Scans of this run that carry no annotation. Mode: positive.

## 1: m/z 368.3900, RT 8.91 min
81.069 (10), 191.177 (6), 192.049 (5), 268.277 (10), 324.354 (5), 328.997 (8), 368.391 (100)

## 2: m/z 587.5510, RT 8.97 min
87.115 (7), 117.089 (10), 133.098 (8), 190.898 (8), 202.035 (8), 225.088 (8), 225.156 (9), 227.206 (7), 233.174 (15), 240.094 (10), 255.232 (7), 262.030 (8), 292.236 (10), 371.973 (8), 440.300 (10), 517.488 (9), 557.884 (7), 558.020 (9), 585.479 (21), 585.574 (12), 585.920 (10), 587.552 (100)

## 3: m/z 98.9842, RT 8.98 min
80.976 (12), 98.984 (100)

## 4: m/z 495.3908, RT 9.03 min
81.060 (6), 97.901 (8), 98.984 (100), 116.992 (7), 157.124 (11), 162.912 (8), 187.032 (8), 189.043 (6), 197.117 (8), 267.170 (29), 279.001 (7), 343.166 (9), 359.139 (8), 365.283 (8), 377.994 (6), 424.135 (8), 435.360 (17), 448.425 (8), 453.314 (8), 455.214 (8), 457.340 (38), 475.401 (6)

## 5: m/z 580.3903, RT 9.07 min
81.032 (15), 117.095 (20), 186.120 (14), 213.152 (11), 219.921 (16), 227.203 (45), 233.175 (12), 244.172 (15), 255.227 (63), 256.235 (12), 282.285 (26), 283.257 (19), 305.882 (15), 308.297 (13), 313.193 (25), 317.894 (13), 418.805 (11), 422.994 (13), 447.297 (14), 563.457 (13), 578.409 (16), 580.391 (100)

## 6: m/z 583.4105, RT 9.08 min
101.059 (15), 117.091 (19), 133.090 (8), 186.121 (14), 203.138 (10), 221.134 (9), 227.813 (10), 229.142 (8), 233.178 (14), 244.161 (12), 255.229 (11), 273.700 (16), 280.261 (11), 287.685 (10), 296.255 (9), 337.201 (10), 420.839 (9), 580.264 (10), 580.391 (100), 580.890 (59), 581.403 (11), 583.410 (11)

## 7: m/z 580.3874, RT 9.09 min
89.059 (9), 95.087 (8), 101.064 (6), 117.081 (6), 133.085 (9), 175.135 (12), 227.202 (20), 228.196 (6), 233.175 (12), 244.167 (11), 255.229 (27), 256.240 (9), 273.184 (7), 282.285 (7), 283.272 (6), 291.213 (6), 310.313 (6), 407.308 (7), 535.516 (6), 577.908 (9), 578.416 (7), 580.389 (100)

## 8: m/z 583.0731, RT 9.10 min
81.031 (5), 87.045 (8), 89.061 (6), 102.100 (6), 115.083 (6), 117.090 (18), 118.099 (8), 171.142 (5), 175.140 (22), 186.120 (6), 215.152 (5), 228.820 (7), 255.230 (6), 326.303 (5), 371.252 (5), 389.262 (5), 399.240 (5), 458.295 (7), 475.291 (6), 580.390 (100), 580.891 (52), 581.392 (21)

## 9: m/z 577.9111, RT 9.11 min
81.032 (55), 99.080 (49), 108.085 (57), 115.070 (29), 117.094 (89), 133.086 (36), 141.159 (53), 157.109 (32), 175.130 (35), 186.125 (97), 227.203 (86), 233.175 (68), 255.229 (100), 282.278 (32), 291.219 (36), 309.220 (34), 324.284 (37), 429.280 (33), 487.324 (32), 558.436 (31), 575.400 (58), 577.909 (41)

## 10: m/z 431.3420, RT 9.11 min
80.974 (4), 98.984 (100), 116.992 (4), 136.081 (5), 137.058 (10), 137.088 (5), 141.068 (5), 143.008 (4), 165.059 (9), 165.091 (6), 166.098 (10), 167.065 (4), 175.074 (4), 189.089 (6), 207.099 (9), 221.122 (4), 221.148 (5), 235.130 (5), 267.166 (7), 392.287 (4), 429.282 (24), 429.376 (15)

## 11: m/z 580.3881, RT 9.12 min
81.032 (7), 89.061 (12), 95.086 (7), 115.074 (7), 117.088 (20), 175.133 (18), 186.128 (11), 215.146 (15), 227.207 (15), 228.825 (6), 244.166 (8), 247.832 (10), 255.230 (10), 261.171 (6), 297.288 (9), 310.308 (8), 322.707 (6), 438.809 (6), 551.397 (9), 577.910 (40), 578.393 (6), 580.390 (100)

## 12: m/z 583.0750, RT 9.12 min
117.093 (24), 186.120 (12), 200.125 (10), 215.148 (13), 247.830 (9), 273.181 (11), 290.719 (8), 302.209 (10), 324.289 (13), 331.717 (8), 367.099 (10), 373.034 (8), 447.833 (10), 467.828 (9), 487.338 (10), 496.851 (10), 558.015 (12), 580.248 (15), 580.386 (100), 580.773 (14), 580.890 (74), 581.390 (48)

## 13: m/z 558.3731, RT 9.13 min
75.045 (22), 85.099 (17), 87.049 (27), 90.977 (14), 109.101 (18), 124.087 (100), 125.080 (19), 146.089 (17), 171.136 (14), 199.135 (23), 227.205 (34), 233.174 (13), 333.004 (16), 469.322 (15), 503.335 (27), 515.320 (73), 542.398 (20), 555.266 (28), 555.374 (14), 556.418 (28), 556.533 (26), 558.370 (61)

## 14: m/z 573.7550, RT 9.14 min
81.033 (23), 89.059 (12), 99.080 (17), 115.072 (12), 117.090 (100), 146.115 (24), 157.109 (14), 175.095 (17), 175.135 (52), 186.124 (21), 215.147 (19), 227.200 (40), 228.156 (13), 233.177 (12), 234.177 (15), 251.194 (11), 262.197 (18), 273.180 (12), 315.963 (11), 407.807 (13), 545.360 (13), 571.426 (33)

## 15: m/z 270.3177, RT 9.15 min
85.104 (9), 99.045 (5), 111.114 (6), 123.117 (7), 139.146 (5), 156.019 (8), 236.168 (6), 270.316 (100)

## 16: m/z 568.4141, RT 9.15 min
117.091 (9), 175.134 (7), 204.148 (3), 281.296 (21), 282.280 (92), 283.283 (23), 284.287 (5), 299.307 (13), 300.310 (4), 309.329 (22), 310.312 (100), 311.315 (20), 312.317 (4), 327.335 (23), 328.340 (9), 565.568 (91), 566.570 (50)

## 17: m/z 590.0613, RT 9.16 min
87.045 (6), 117.090 (17), 175.130 (9), 186.126 (10), 193.112 (6), 199.170 (7), 204.160 (11), 230.895 (7), 231.082 (6), 310.314 (15), 311.291 (12), 311.324 (10), 337.219 (7), 415.347 (8), 440.455 (6), 506.031 (6), 516.857 (6), 537.741 (7), 587.416 (14), 587.548 (100), 588.420 (9), 588.554 (46)

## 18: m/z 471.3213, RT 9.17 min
109.103 (6), 187.066 (5), 241.157 (3), 354.907 (9), 373.716 (7), 378.715 (6), 431.174 (6), 435.371 (4), 451.368 (4), 468.507 (4), 469.346 (4), 471.328 (100)

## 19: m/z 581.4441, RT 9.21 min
81.031 (5), 101.097 (7), 144.064 (5), 156.104 (5), 186.126 (6), 227.195 (5), 233.972 (6), 239.788 (6), 244.172 (5), 245.165 (5), 291.218 (5), 295.276 (9), 322.202 (7), 324.287 (9), 367.357 (6), 522.879 (5), 525.345 (5), 565.448 (9), 577.269 (5), 579.236 (8), 579.521 (5), 581.438 (100)

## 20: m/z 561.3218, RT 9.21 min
124.088 (28), 150.098 (5), 227.199 (14), 277.139 (5), 281.297 (21), 281.890 (5), 282.279 (90), 283.287 (7), 299.304 (17), 309.328 (9), 310.313 (100), 311.313 (10), 327.264 (5), 327.333 (12), 367.356 (6), 416.296 (5), 515.308 (8), 536.856 (5), 542.414 (6), 559.379 (80), 559.518 (16), 561.324 (36)

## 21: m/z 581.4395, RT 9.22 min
87.044 (3), 99.081 (4), 139.112 (3), 160.068 (4), 168.123 (4), 175.135 (5), 185.111 (4), 244.168 (4), 251.202 (3), 282.283 (9), 283.265 (3), 296.235 (3), 296.261 (4), 310.242 (3), 311.303 (4), 322.195 (4), 477.258 (4), 578.482 (5), 579.248 (5), 579.346 (3), 579.552 (8), 581.443 (100)

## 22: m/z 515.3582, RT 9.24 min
110.108 (4), 117.054 (7), 181.093 (4), 209.910 (5), 283.257 (10), 345.143 (7), 367.359 (4), 396.241 (7), 421.234 (6), 431.352 (6), 435.358 (7), 469.316 (5), 510.959 (5), 512.388 (4), 512.423 (11), 512.504 (7), 513.404 (4), 513.513 (7), 515.356 (100)

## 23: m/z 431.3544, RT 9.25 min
83.084 (6), 93.071 (5), 98.985 (64), 133.087 (4), 137.058 (5), 151.074 (7), 152.081 (7), 165.054 (5), 165.090 (19), 167.068 (30), 174.072 (4), 179.112 (4), 181.121 (5), 190.097 (7), 191.067 (4), 207.103 (14), 374.263 (5), 403.326 (6), 429.280 (24), 429.368 (4), 429.450 (4), 431.355 (100)

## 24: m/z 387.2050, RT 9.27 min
127.151 (32), 138.132 (36), 183.172 (41), 189.165 (38), 225.105 (27), 225.224 (38), 279.233 (42), 295.193 (30), 339.343 (65), 341.190 (80), 385.254 (100), 385.307 (44)

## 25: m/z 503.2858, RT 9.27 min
111.079 (7), 122.014 (5), 139.007 (5), 190.904 (5), 238.152 (7), 378.427 (6), 385.027 (8), 399.244 (12), 457.281 (5), 458.306 (9), 462.136 (7), 487.376 (5), 500.432 (6), 501.307 (7), 501.373 (18), 501.515 (6), 503.279 (100)

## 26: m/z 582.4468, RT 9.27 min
81.033 (27), 87.048 (15), 108.079 (16), 133.086 (24), 145.087 (15), 165.050 (18), 198.909 (26), 255.218 (15), 283.257 (21), 315.289 (15), 397.286 (14), 403.487 (14), 495.336 (14), 558.028 (19), 563.550 (21), 579.984 (16), 580.251 (25), 580.431 (26), 580.499 (15), 580.568 (15), 580.605 (22), 582.441 (100)

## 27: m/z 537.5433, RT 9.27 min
102.131 (9), 104.069 (7), 133.085 (28), 170.087 (9), 184.134 (7), 198.908 (16), 246.917 (10), 256.264 (9), 281.296 (12), 282.281 (100), 283.254 (10), 283.281 (27), 292.052 (7), 299.306 (15), 300.305 (9), 310.331 (8), 332.085 (8), 336.809 (12), 344.365 (12), 355.201 (7), 396.254 (8), 523.412 (7)

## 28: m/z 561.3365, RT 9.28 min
124.087 (12), 136.121 (3), 199.167 (4), 205.140 (3), 226.859 (4), 227.203 (4), 235.791 (4), 281.299 (7), 282.278 (66), 299.308 (12), 307.889 (3), 309.329 (8), 310.263 (4), 310.310 (100), 311.315 (6), 327.340 (10), 473.261 (3), 515.327 (6), 522.018 (5), 559.379 (47), 559.513 (5), 561.331 (35)

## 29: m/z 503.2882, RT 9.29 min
117.094 (9), 118.085 (8), 168.952 (9), 175.132 (8), 205.104 (6), 210.061 (6), 229.181 (9), 263.157 (13), 287.131 (7), 299.093 (8), 338.031 (8), 341.197 (7), 365.362 (9), 398.928 (5), 399.814 (5), 443.344 (5), 457.235 (6), 500.378 (7), 501.374 (20), 503.282 (100)

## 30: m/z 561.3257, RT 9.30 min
99.116 (4), 124.089 (14), 162.906 (4), 171.972 (6), 180.165 (4), 206.141 (6), 227.204 (7), 281.299 (8), 282.278 (100), 282.323 (4), 283.283 (4), 299.301 (10), 309.225 (4), 309.325 (10), 310.313 (88), 327.341 (21), 515.327 (9), 517.315 (4), 558.385 (9), 559.380 (69), 559.510 (10), 561.322 (60)

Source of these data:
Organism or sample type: Homo sapiens
Instrument: maXis impact HD
Preparation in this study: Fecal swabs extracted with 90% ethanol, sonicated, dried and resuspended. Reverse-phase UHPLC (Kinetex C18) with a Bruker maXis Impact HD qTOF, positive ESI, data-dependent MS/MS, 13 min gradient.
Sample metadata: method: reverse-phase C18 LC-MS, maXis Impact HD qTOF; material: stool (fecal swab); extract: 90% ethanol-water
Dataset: American Gut Phase 1 - Metabolomics
MassIVE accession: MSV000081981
